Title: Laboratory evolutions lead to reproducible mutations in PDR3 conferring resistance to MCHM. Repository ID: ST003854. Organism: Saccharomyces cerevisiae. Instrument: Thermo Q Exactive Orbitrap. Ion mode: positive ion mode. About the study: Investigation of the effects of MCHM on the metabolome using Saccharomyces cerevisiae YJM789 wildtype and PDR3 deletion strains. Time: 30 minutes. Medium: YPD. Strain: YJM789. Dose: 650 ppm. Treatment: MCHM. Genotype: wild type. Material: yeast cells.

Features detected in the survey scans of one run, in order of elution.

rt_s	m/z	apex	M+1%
143	418.703	7.1e4	-
143	453.720	1.2e6	49
143	399.193	1.1e6	40
143	441.702	6.6e5	-
143	662.275	5.7e5	-
143	213.124	4.2e5	-
143	405.685	3.8e5	52
143	464.710	2.6e5	-
143	249.674	2.5e5	-
143	127.087	1.3e5	-
143	259.154	1.3e5	-
143	114.559	9.0e4	-
144	98.985	2.2e6	-
144	89.507	1.2e6	-
144	139.575	1.1e6	-
144	547.269	9.6e5	56
144	319.645	8.5e5	-
144	448.168	7.3e5	-
144	219.134	5.9e5	-
144	610.782	5.4e5	-
144	394.194	5.2e5	-
144	561.758	5.2e5	-
144	135.582	5.1e5	-
144	212.140	5.0e5	-
144	115.069	4.6e5	-
144	107.066	3.1e5	-
144	136.584	3.1e5	-
144	621.772	2.8e5	-
144	431.188	2.0e5	-
144	243.027	2.0e5	-
144	182.962	1.8e5	-
144	240.098	1.6e5	-
144	149.024	1.4e5	-
144	68.994	1.2e5	-
144	218.140	9.8e4	-
144	97.065	9.3e4	-
144	110.017	9.3e4	-
144	306.192	9.2e4	-
145	287.077	1.2e6	-
145	469.715	1.1e6	44
145	402.199	1.1e6	-
145	434.196	1.0e6	51
145	235.671	8.0e5	24
145	310.168	6.3e5	-
145	201.148	5.2e5	-
145	197.092	5.2e5	-
145	586.272	5.1e5	76
145	558.253	5.0e5	-
145	191.626	3.5e5	-
145	173.202	3.2e5	-
145	201.991	1.9e5	-
145	401.287	1.8e5	-
145	220.137	1.7e5	-
145	214.228	1.6e5	-
145	160.061	8.3e4	-
146	169.097	1.4e6	-
146	170.064	6.1e5	-
146	168.082	6.1e5	-
146	505.731	5.5e5	57
146	335.156	4.8e5	-
146	229.658	3.6e5	-
146	152.071	2.9e5	-
146	261.037	1.8e5	-
146	232.647	1.7e5	-
146	132.050	1.4e5	-
146	225.016	1.3e5	-
147	182.093	2.2e6	-
147	247.140	1.6e6	-
147	170.093	1.0e6	-
147	215.655	8.3e5	22
147	374.689	6.7e5	-
147	279.128	5.3e5	-
147	124.074	4.7e5	-
147	203.140	4.6e5	-
147	373.281	4.6e5	-
147	242.666	4.2e5	-
147	245.125	4.2e5	-
147	239.114	3.1e5	-
147	359.193	2.7e5	-
147	224.988	2.5e5	-
147	144.587	2.2e5	-
147	234.957	2.2e5	-
147	127.039	1.9e5	-
147	368.230	1.6e5	-
147	430.303	1.6e5	-
147	178.991	1.4e5	-
147	218.985	1.0e5	-
147	447.184	2.2e6	15
147	436.691	1.9e6	37
147	366.214	1.1e6	20
147	95.084	8.3e5	-
147	132.555	8.2e5	-
147	252.133	7.6e5	-
147	112.041	6.4e5	-
147	496.762	4.8e5	-
147	364.172	4.1e5	-
147	127.123	3.9e5	-
147	224.624	3.1e5	-
147	392.185	3.0e5	-
147	134.027	2.7e5	-
147	331.190	2.7e5	-
147	171.993	2.4e5	-
147	287.172	2.0e5	-
147	387.271	2.0e5	-
148	228.663	1.4e6	31
148	194.140	1.2e6	-
148	184.619	9.1e5	-
148	193.132	9.1e5	-
148	72.081	8.6e5	-
148	461.717	8.2e5	47
148	359.266	7.6e5	-
148	257.174	7.2e5	-
148	334.180	7.1e5	-
148	258.661	6.6e5	-
148	251.666	6.5e5	-
148	261.650	5.7e5	-
148	222.650	5.5e5	-
148	259.140	5.0e5	-
148	618.779	3.9e5	-
148	280.176	2.8e5	-
148	631.331	2.5e5	-
148	258.169	2.4e5	-
149	163.595	1.9e6	-
149	244.658	1.8e6	-
149	221.643	1.8e6	-
149	161.129	1.6e6	-
149	266.110	1.5e6	-
149	230.660	1.4e6	-
149	237.650	1.2e6	-
149	347.168	1.2e6	-
149	220.629	1.1e6	-
149	241.658	9.7e5	-
149	131.574	9.4e5	-
149	244.166	9.3e5	-
149	145.577	8.5e5	-
149	294.181	8.4e5	-
149	227.655	8.2e5	-
149	120.081	7.8e5	-
149	186.124	7.3e5	-
149	274.213	6.1e5	-
149	212.134	6.1e5	-
149	187.132	6.1e5	-
149	232.141	6.0e5	-
149	199.114	5.7e5	-
149	262.140	5.6e5	-
149	181.108	5.4e5	-
149	695.379	5.3e5	58
149	251.653	5.2e5	-
149	123.079	5.2e5	-
149	161.597	5.0e5	-
149	279.187	4.7e5	-
149	273.168	4.7e5	-
149	242.132	4.5e5	-
149	58.066	4.1e5	-
149	366.710	4.0e5	-
149	326.182	3.8e5	-
149	227.127	3.8e5	-
149	293.183	3.6e5	-
149	223.653	3.1e5	-
149	290.146	3.0e5	-
149	138.582	3.0e5	-
149	272.179	2.9e5	-
149	280.164	2.6e5	-
149	341.218	2.3e5	-
149	138.066	1.7e5	-
150	107.600	2.0e6	-
150	253.130	1.9e6	-
150	263.174	1.8e6	-
150	207.640	1.7e6	-
150	147.594	1.4e6	-
150	301.669	1.1e6	35
150	88.562	1.0e6	-
150	59.048	1.0e6	-
150	201.639	1.0e6	-
150	172.121	9.5e5	-
150	60.056	9.0e5	-
150	146.129	8.7e5	-
150	90.527	7.8e5	-
150	178.059	7.6e5	-
150	82.053	7.0e5	-
150	357.250	6.0e5	-
150	176.563	5.5e5	-
150	136.056	4.6e5	-
150	345.250	4.4e5	-
150	95.061	4.3e5	-
150	208.635	4.0e5	-
150	547.400	3.9e5	-
150	276.655	3.7e5	-
150	140.082	3.1e5	-
150	250.645	2.9e5	-
151	197.101	2.1e6	-
151	345.225	2.0e6	-
151	168.077	1.9e6	-
151	86.076	1.8e6	-
151	523.343	1.6e6	-
151	166.121	1.3e6	-
151	109.076	1.2e6	-
151	106.087	1.1e6	-
151	214.051	1.0e6	-
151	73.064	8.8e5	-
151	74.024	8.7e5	-
151	65.560	8.3e5	-
151	447.198	7.8e5	-
151	87.080	6.9e5	-
151	157.108	6.6e5	-
151	86.073	5.5e5	-
151	193.630	4.5e5	-
151	202.079	4.0e5	-
151	292.198	3.7e5	-
151	131.129	3.5e5	-
151	275.044	3.1e5	-
151	237.158	2.6e5	-
151	743.226	2.4e5	-
151	222.614	2.0e6	24
151	230.621	1.5e6	-
151	205.073	1.1e6	-
151	97.069	5.9e5	-
151	371.213	4.7e5	-
151	444.220	3.8e5	-
151	239.149	2.1e5	-
151	138.996	1.5e5	-
152	263.635	1.0e6	-
152	195.129	5.4e5	-
152	175.053	4.0e5	-
152	419.192	3.5e5	-
152	111.056	3.2e5	-
152	152.585	2.5e5	-
152	85.077	2.1e5	-
152	90.508	1.9e5	-
153	257.161	1.8e6	20
153	450.251	1.6e6	55
153	128.077	1.3e6	-
153	307.084	1.1e6	29
153	81.521	9.5e5	-
153	209.127	9.2e5	-
153	114.595	7.0e5	-
153	229.653	4.7e5	-
153	653.371	4.1e5	-
153	179.626	3.7e5	-
153	447.227	3.6e5	-
153	417.246	3.6e5	-
153	214.119	3.1e5	-
153	157.061	2.0e5	-
154	67.055	2.2e6	-
154	56.050	1.8e6	-
154	72.073	1.5e6	-
154	101.108	1.2e6	-
154	314.674	9.8e5	40
154	317.219	9.4e5	-
154	408.199	7.6e5	37
154	391.186	7.4e5	-
154	236.642	7.3e5	-
154	51.560	6.9e5	-
154	127.069	6.2e5	-
154	92.586	5.9e5	-
154	192.106	5.4e5	-
154	171.574	5.2e5	-
154	74.559	4.3e5	-
154	243.145	3.8e5	-
154	414.271	3.1e5	-
154	131.084	2.8e5	-
154	55.055	1.8e5	-
154	262.173	1.7e5	-
155	223.626	1.0e6	-
155	389.240	5.6e5	-
155	247.038	4.9e5	-
155	100.592	4.6e5	-
155	115.586	3.5e5	-
155	312.167	2.7e5	-
155	82.066	2.5e5	-
155	293.218	2.4e5	-
155	99.014	1.3e5	-
155	137.598	2.2e6	-
155	195.603	1.4e6	-
155	181.126	1.3e6	-
155	137.091	9.9e5	-
155	250.153	9.7e5	-
155	447.068	8.4e5	-
155	222.645	7.3e5	-
155	134.094	6.8e5	-
155	275.071	6.2e5	-
155	361.183	5.6e5	-
155	147.087	5.4e5	-
155	361.245	5.1e5	-
155	156.587	4.5e5	-
155	499.299	4.5e5	-
155	147.103	3.2e5	-
155	171.113	3.1e5	-
155	383.719	2.5e5	-
155	196.095	2.4e5	-
155	130.080	2.4e5	-
155	189.124	2.4e5	-
155	124.040	2.3e5	-
155	128.082	1.5e5	-
156	238.609	1.7e6	-
156	140.011	1.6e6	-
156	472.707	5.5e5	-
156	338.183	4.6e5	-
156	324.060	4.3e5	-
156	372.206	4.2e5	-
156	459.743	2.7e5	-
156	233.125	2.0e5	-
156	150.059	1.9e5	-
156	94.546	1.5e5	-
156	157.097	1.5e5	-
157	166.108	2.2e6	18
157	224.606	2.0e6	19
157	331.209	1.2e6	-
157	121.069	5.7e5	-
157	169.595	4.5e5	-
157	167.092	4.3e5	-
157	200.632	4.1e5	-
157	241.130	3.3e5	-
157	124.016	3.2e5	-
157	724.381	2.5e5	104
157	260.172	2.0e5	-
157	600.268	1.7e5	-
158	308.687	2.0e6	35
158	144.108	1.8e6	-
158	202.598	1.3e6	-
158	231.601	1.0e6	-
158	72.081	6.4e5	-
158	117.139	5.0e5	-
158	253.117	4.5e5	-
158	526.225	4.3e5	-
158	224.038	3.2e5	-
158	404.189	2.7e5	-
158	274.151	2.3e5	-
158	182.081	1.8e5	-
158	268.175	1.8e5	-
158	243.102	1.6e5	-
159	264.661	1.7e6	21
159	411.235	9.5e5	41
159	124.096	9.1e5	-
159	143.100	8.8e5	-
159	343.185	8.4e5	-
159	528.315	8.0e5	26
159	310.177	7.4e5	-
159	123.088	6.0e5	-
159	242.562	5.8e5	-
159	230.642	3.8e5	-
159	249.619	3.4e5	-
159	237.637	3.4e5	-
159	280.656	3.2e5	41
159	724.410	3.0e5	-
159	356.194	2.0e5	-
159	127.039	1.9e5	-
159	256.176	1.6e5	-
159	292.625	1.3e6	-
159	301.667	9.6e5	-
159	249.145	9.3e5	31
159	556.321	8.5e5	27
159	337.198	6.7e5	-
159	202.119	5.2e5	-
159	114.055	4.9e5	-
159	397.220	3.8e5	-
159	181.628	2.4e5	-
159	403.231	2.3e5	-
159	136.076	1.9e5	-
159	319.285	1.8e5	-
159	418.266	1.7e5	-
160	285.120	1.7e6	-
160	717.890	1.4e6	76
160	160.085	1.2e6	16
160	319.162	1.1e6	-
160	438.738	1.1e6	-
160	155.592	9.7e5	-
160	223.635	7.4e5	-
160	209.637	6.6e5	-
160	553.766	6.5e5	-
160	266.148	5.3e5	-
160	236.648	4.7e5	-
160	278.676	4.4e5	-
160	361.701	4.3e5	-
160	178.600	4.0e5	-
160	472.288	3.4e5	-
160	180.598	2.4e5	-
160	375.236	2.1e5	-
160	313.649	2.0e5	-
160	217.105	1.9e5	-
160	130.522	1.9e5	-
161	188.116	2.0e6	20
161	363.711	1.8e6	40
161	303.203	1.2e6	-
161	379.694	1.1e6	32
161	243.158	1.1e6	23
161	271.104	9.8e5	-
161	83.059	8.4e5	-
161	337.172	8.0e5	-
161	181.108	6.8e5	-
161	244.130	6.1e5	-
161	252.637	6.0e5	-
161	221.109	5.5e5	-
161	133.061	5.4e5	-
161	375.224	5.0e5	-
161	188.121	4.2e5	-
161	209.619	4.0e5	-
161	199.624	3.6e5	-
161	259.645	3.5e5	-
161	79.569	3.2e5	-
